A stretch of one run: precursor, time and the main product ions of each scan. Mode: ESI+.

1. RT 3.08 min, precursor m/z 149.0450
65.039 <167>, 73.047 <619>, 75.027 <464>, 91.058 <1000>, 93.037 <509>, 115.970 <262>, 116.966 <155>, 121.028 <433>, 133.013 <109>, 138.987 <145>, 149.045 <553>

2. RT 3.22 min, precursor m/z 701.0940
126.940 <61>, 202.200 <78>, 237.813 <60>, 260.922 <65>, 333.062 <311>, 354.996 <92>, 355.044 <1000>, 404.221 <66>, 455.147 <64>, 563.743 <67>

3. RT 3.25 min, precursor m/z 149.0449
73.047 <378>, 74.088 <87>, 75.027 <258>, 84.945 <95>, 91.058 <1000>, 93.037 <426>, 115.970 <147>, 121.029 <485>, 134.036 <122>, 138.986 <107>, 143.925 <105>, 149.045 <492>

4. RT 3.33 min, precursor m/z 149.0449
73.047 <282>, 75.027 <309>, 91.058 <1000>, 93.037 <588>, 102.105 <102>, 115.970 <114>, 121.028 <419>, 121.038 <109>, 134.860 <93>, 138.986 <117>, 149.044 <462>

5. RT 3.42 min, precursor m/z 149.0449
65.039 <124>, 73.047 <442>, 75.027 <266>, 91.058 <1000>, 93.037 <537>, 115.970 <239>, 121.029 <580>, 121.038 <125>, 138.985 <128>, 149.045 <635>

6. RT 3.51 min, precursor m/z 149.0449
65.039 <171>, 73.047 <562>, 75.027 <224>, 91.058 <1000>, 92.860 <118>, 93.037 <592>, 115.970 <199>, 121.029 <527>, 121.039 <141>, 149.045 <481>

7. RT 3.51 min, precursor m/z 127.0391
53.039 <59>, 55.019 <77>, 69.034 <36>, 71.050 <120>, 81.034 <92>, 86.097 <41>, 99.044 <107>, 109.029 <95>, 127.039 <1000>

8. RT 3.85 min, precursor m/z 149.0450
65.039 <178>, 73.047 <319>, 75.027 <258>, 91.058 <1000>, 93.037 <504>, 121.029 <586>, 138.986 <111>, 149.044 <687>

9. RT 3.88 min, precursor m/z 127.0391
53.039 <72>, 55.018 <111>, 71.050 <114>, 81.034 <51>, 81.071 <35>, 86.097 <45>, 99.044 <62>, 109.029 <69>, 127.039 <1000>

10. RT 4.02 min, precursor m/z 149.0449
65.039 <141>, 73.047 <483>, 75.027 <264>, 91.058 <1000>, 93.037 <455>, 121.029 <434>, 149.044 <589>

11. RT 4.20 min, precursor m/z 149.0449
65.039 <227>, 70.048 <96>, 73.047 <379>, 75.027 <158>, 79.949 <103>, 91.058 <1000>, 93.037 <406>, 115.970 <137>, 121.029 <691>, 121.039 <185>, 149.044 <632>

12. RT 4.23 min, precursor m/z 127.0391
53.039 <58>, 55.003 <32>, 55.019 <103>, 71.050 <107>, 81.034 <69>, 86.097 <40>, 99.045 <89>, 109.029 <59>, 127.039 <1000>

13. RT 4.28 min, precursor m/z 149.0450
55.987 <93>, 65.039 <115>, 73.047 <390>, 75.027 <261>, 80.916 <122>, 86.870 <110>, 89.013 <99>, 91.058 <1000>, 93.037 <563>, 101.065 <105>, 121.029 <575>, 121.038 <158>, 149.045 <619>

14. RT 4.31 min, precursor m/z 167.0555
70.917 <677>, 122.898 <908>, 167.055 <1000>

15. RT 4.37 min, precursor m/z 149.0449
65.039 <149>, 73.047 <551>, 75.027 <286>, 91.058 <1000>, 93.037 <520>, 121.029 <655>, 121.039 <150>, 149.044 <579>

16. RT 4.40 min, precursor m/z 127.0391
53.039 <76>, 55.019 <138>, 71.050 <114>, 73.022 <39>, 81.034 <98>, 86.097 <58>, 99.044 <70>, 109.029 <92>, 127.039 <1000>

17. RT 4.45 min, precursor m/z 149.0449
73.047 <314>, 75.027 <187>, 91.058 <1000>, 92.009 <105>, 93.037 <348>, 111.045 <119>, 121.029 <570>, 121.038 <172>, 136.001 <142>, 149.044 <536>

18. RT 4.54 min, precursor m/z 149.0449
65.039 <340>, 73.047 <296>, 75.027 <297>, 91.058 <1000>, 93.037 <503>, 115.970 <101>, 121.029 <921>, 121.039 <199>, 149.044 <511>

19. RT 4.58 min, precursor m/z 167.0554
84.960 <1000>, 94.081 <455>, 167.055 <957>

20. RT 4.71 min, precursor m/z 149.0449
65.039 <206>, 73.047 <622>, 75.027 <363>, 91.058 <1000>, 93.037 <628>, 121.029 <802>, 121.039 <264>, 137.959 <143>, 149.045 <520>

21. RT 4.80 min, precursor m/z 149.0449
65.039 <192>, 66.952 <99>, 73.047 <459>, 75.027 <296>, 82.020 <116>, 91.058 <1000>, 93.037 <520>, 115.970 <107>, 121.029 <598>, 121.038 <142>, 149.044 <572>

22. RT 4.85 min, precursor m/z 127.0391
53.039 <71>, 55.019 <102>, 71.050 <131>, 81.034 <77>, 86.097 <64>, 99.045 <117>, 109.029 <114>, 127.039 <1000>

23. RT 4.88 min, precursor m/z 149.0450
65.039 <144>, 73.047 <290>, 75.027 <208>, 91.058 <1000>, 91.878 <88>, 93.037 <287>, 121.029 <465>, 121.037 <82>, 149.045 <298>

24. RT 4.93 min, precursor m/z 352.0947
84.082 <58>, 111.093 <45>, 151.963 <55>, 180.013 <56>, 303.318 <117>, 334.104 <157>, 352.090 <1000>

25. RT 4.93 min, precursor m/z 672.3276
212.109 <12>, 268.097 <1000>, 286.107 <290>, 303.304 <10>, 303.339 <19>, 314.138 <144>

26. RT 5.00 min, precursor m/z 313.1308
166.076 <20>, 212.106 <56>, 213.115 <109>, 240.102 <146>, 241.110 <435>, 252.067 <30>, 257.105 <53>, 268.097 <538>, 268.130 <30>, 270.075 <33>, 284.094 <40>, 285.100 <258>, 285.136 <53>, 286.108 <115>, 298.108 <185>, 313.131 <1000>

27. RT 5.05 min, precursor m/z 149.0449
65.039 <348>, 73.047 <593>, 75.027 <291>, 91.058 <1000>, 93.037 <505>, 93.055 <236>, 111.850 <129>, 121.029 <787>, 121.039 <230>, 149.044 <709>

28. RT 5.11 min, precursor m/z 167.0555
84.960 <36>, 95.050 <1000>, 109.913 <34>, 121.028 <167>, 123.080 <46>, 125.107 <54>, 149.059 <203>, 167.055 <103>

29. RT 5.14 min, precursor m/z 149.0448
65.039 <214>, 69.016 <99>, 72.070 <99>, 73.047 <301>, 75.027 <235>, 91.058 <1000>, 93.037 <493>, 121.029 <767>, 121.038 <177>, 149.045 <551>

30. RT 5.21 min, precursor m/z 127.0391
53.039 <56>, 55.019 <107>, 71.049 <100>, 81.034 <91>, 81.070 <89>, 86.097 <48>, 99.045 <58>, 109.029 <67>, 127.039 <1000>

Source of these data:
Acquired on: Q Exactive HF
Study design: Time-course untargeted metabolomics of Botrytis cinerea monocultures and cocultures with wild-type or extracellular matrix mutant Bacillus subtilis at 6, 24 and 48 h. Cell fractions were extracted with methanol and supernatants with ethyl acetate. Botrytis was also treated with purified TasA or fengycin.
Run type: pooled QC
Method: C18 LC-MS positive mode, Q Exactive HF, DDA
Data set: Botrytis-Bacillus - Interaction
Repository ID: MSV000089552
